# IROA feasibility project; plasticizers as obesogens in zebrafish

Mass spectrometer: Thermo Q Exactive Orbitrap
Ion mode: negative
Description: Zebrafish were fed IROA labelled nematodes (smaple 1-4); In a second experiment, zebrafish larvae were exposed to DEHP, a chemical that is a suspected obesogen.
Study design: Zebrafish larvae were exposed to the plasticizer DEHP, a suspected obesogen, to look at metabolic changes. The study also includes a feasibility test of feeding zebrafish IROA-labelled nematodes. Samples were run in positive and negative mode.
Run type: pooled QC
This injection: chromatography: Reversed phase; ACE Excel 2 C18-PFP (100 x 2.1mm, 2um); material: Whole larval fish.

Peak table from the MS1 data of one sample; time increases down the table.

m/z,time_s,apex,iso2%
792.426,41,1.7e5,-
663.499,41,1.6e5,-
480.615,41,1.4e5,-
632.522,41,1.4e5,-
639.536,41,1.3e5,-
664.504,41,1.3e5,-
868.354,41,1.2e5,-
680.502,41,1.2e5,-
658.529,41,1.1e5,-
734.462,41,1.1e5,-
390.710,41,1.1e5,-
752.437,41,1.0e5,-
516.652,41,7.5e4,-
826.371,41,5.3e5,-
358.708,41,5.3e5,-
590.544,41,5.3e5,-
346.728,41,5.3e5,-
516.610,41,5.2e5,-
520.604,41,5.1e5,-
474.625,41,4.9e5,-
502.631,41,4.7e5,-
478.618,41,4.4e5,-
596.530,41,4.4e5,-
418.664,41,4.3e5,-
526.639,41,4.1e5,-
274.792,41,4.1e5,-
170.855,41,3.8e5,-
404.687,41,3.7e5,-
534.580,41,3.7e5,-
416.667,41,3.6e5,-
610.509,41,3.4e5,-
634.521,41,3.4e5,105
824.366,41,3.3e5,-
676.503,41,3.3e5,-
456.655,41,3.2e5,-
368.736,41,3.2e5,-
156.878,41,3.1e5,-
536.578,41,3.1e5,-
532.582,41,3.0e5,-
842.347,41,2.9e5,-
356.709,41,2.8e5,-
710.447,41,2.6e5,-
464.641,41,2.6e5,-
662.526,41,2.6e5,-
652.494,41,2.6e5,-
362.701,41,2.5e5,-
572.569,41,2.5e5,-
852.376,41,2.5e5,-
660.531,41,2.3e5,-
708.456,41,2.2e5,-
650.497,41,2.2e5,-
490.598,41,2.1e5,-
846.342,41,2.0e5,-
546.608,41,1.9e5,-
588.542,41,1.8e5,-
492.597,41,1.7e5,-
816.384,41,1.7e5,-
643.507,41,1.7e5,-
806.396,41,1.7e5,-
598.530,41,1.6e5,-
644.505,41,1.6e5,-
627.533,41,1.5e5,-
582.601,41,1.5e5,-
348.724,41,1.5e5,-
414.671,41,1.4e5,-
566.581,41,1.3e5,-
626.532,41,1.3e5,-
434.637,41,1.3e5,-
458.698,41,1.2e5,-
870.347,41,1.2e5,-
681.471,41,1.2e5,-
736.458,41,1.2e5,-
498.637,41,1.2e5,-
611.554,41,1.1e5,-
552.553,41,1.1e5,-
610.556,41,1.0e5,-
686.485,41,1.0e5,-
316.722,41,1.0e5,-
376.679,41,1.0e5,-
668.515,41,1.0e5,-
624.486,41,9.7e4,-
548.557,41,9.3e4,-
738.452,41,8.9e4,-
641.527,41,8.8e4,-
530.587,41,8.1e4,-
689.506,41,7.4e4,-
612.553,41,7.1e4,-
602.567,41,4.9e5,-
486.652,41,4.9e5,-
472.674,41,4.2e5,-
242.790,41,3.6e5,-
618.543,41,3.6e5,86
408.724,41,3.1e5,-
836.405,41,2.7e5,-
844.337,41,2.7e5,-
488.649,41,2.6e5,-
608.508,41,2.6e5,-
304.743,41,2.5e5,-
420.661,41,2.4e5,-
240.793,41,2.3e5,-
590.587,41,2.2e5,-
606.514,41,1.9e5,-
854.374,41,1.9e5,-
472.627,41,1.7e5,-
612.507,41,1.6e5,-
712.446,41,1.4e5,-
474.669,41,1.2e5,-
858.320,41,1.2e5,-
592.585,41,1.2e5,-
184.831,41,1.1e5,-
548.605,41,1.0e5,-
374.680,41,9.9e4,-
623.515,41,9.4e4,-
540.615,41,8.2e4,-
604.566,42,4.0e5,-
484.652,42,3.9e5,-
426.694,42,3.3e5,-
600.573,42,3.2e5,-
544.607,42,3.0e5,-
428.692,42,2.8e5,-
290.766,42,2.7e5,-
356.757,42,2.7e5,-
161.994,42,2.6e5,-
542.611,42,2.6e5,-
366.740,42,2.1e5,-
628.577,42,2.0e5,-
606.561,42,1.7e5,-
540.663,42,1.6e5,-
142.012,42,1.6e5,-
642.558,42,1.6e5,-
424.698,42,1.5e5,-
430.689,42,1.4e5,-
850.374,42,1.4e5,-
622.540,42,1.4e5,-
492.684,42,1.4e5,-
550.556,42,1.3e5,-
372.731,42,1.1e5,-
626.578,42,1.1e5,-
432.641,42,1.1e5,-
524.639,42,1.1e5,-
768.407,42,1.0e5,-
602.657,42,1.0e5,-
490.644,42,9.7e4,-
191.995,42,5.3e5,-
310.777,42,5.1e5,-
238.842,42,3.7e5,-
308.780,42,3.7e5,-
480.705,42,3.6e5,-
298.798,42,3.4e5,-
612.595,42,3.4e5,-
364.789,42,3.3e5,-
466.683,42,3.2e5,-
494.682,42,3.2e5,-
312.774,42,3.1e5,-
610.600,42,2.6e5,-
554.640,42,2.4e5,-
378.765,42,2.3e5,-
482.704,42,2.2e5,-
436.725,42,1.9e5,-
520.689,42,1.9e5,-
244.787,42,1.7e5,-
606.650,42,1.6e5,-
504.709,42,1.6e5,-
176.889,42,1.6e5,-
380.762,42,1.6e5,-
438.722,42,1.5e5,-
494.594,42,1.5e5,-
630.572,42,1.5e5,-
482.655,42,1.4e5,-
434.728,42,1.2e5,-
670.553,42,1.2e5,-
846.425,42,1.2e5,-
598.571,42,1.1e5,-
860.315,42,1.1e5,-
672.549,42,1.1e5,-
844.431,42,1.1e5,-
556.635,42,1.1e5,-
424.745,42,1.1e5,-
182.834,42,1.0e5,-
600.619,42,9.1e4,-
314.772,42,8.7e4,-
120.928,42,5.2e5,-
360.795,42,4.8e5,-
420.751,42,4.6e5,-
172.941,42,4.5e5,-
478.707,42,4.4e5,-
246.874,42,4.3e5,-
306.829,42,4.2e5,-
240.928,42,3.4e5,-
316.948,42,3.4e5,-
418.753,42,3.2e5,-
488.736,42,3.2e5,-
422.748,42,3.1e5,-
370.732,42,2.9e5,-
370.824,42,2.9e5,-
536.666,42,2.6e5,-
164.910,42,2.4e5,-
476.712,42,2.4e5,-
318.809,42,2.4e5,-
496.682,42,2.4e5,-
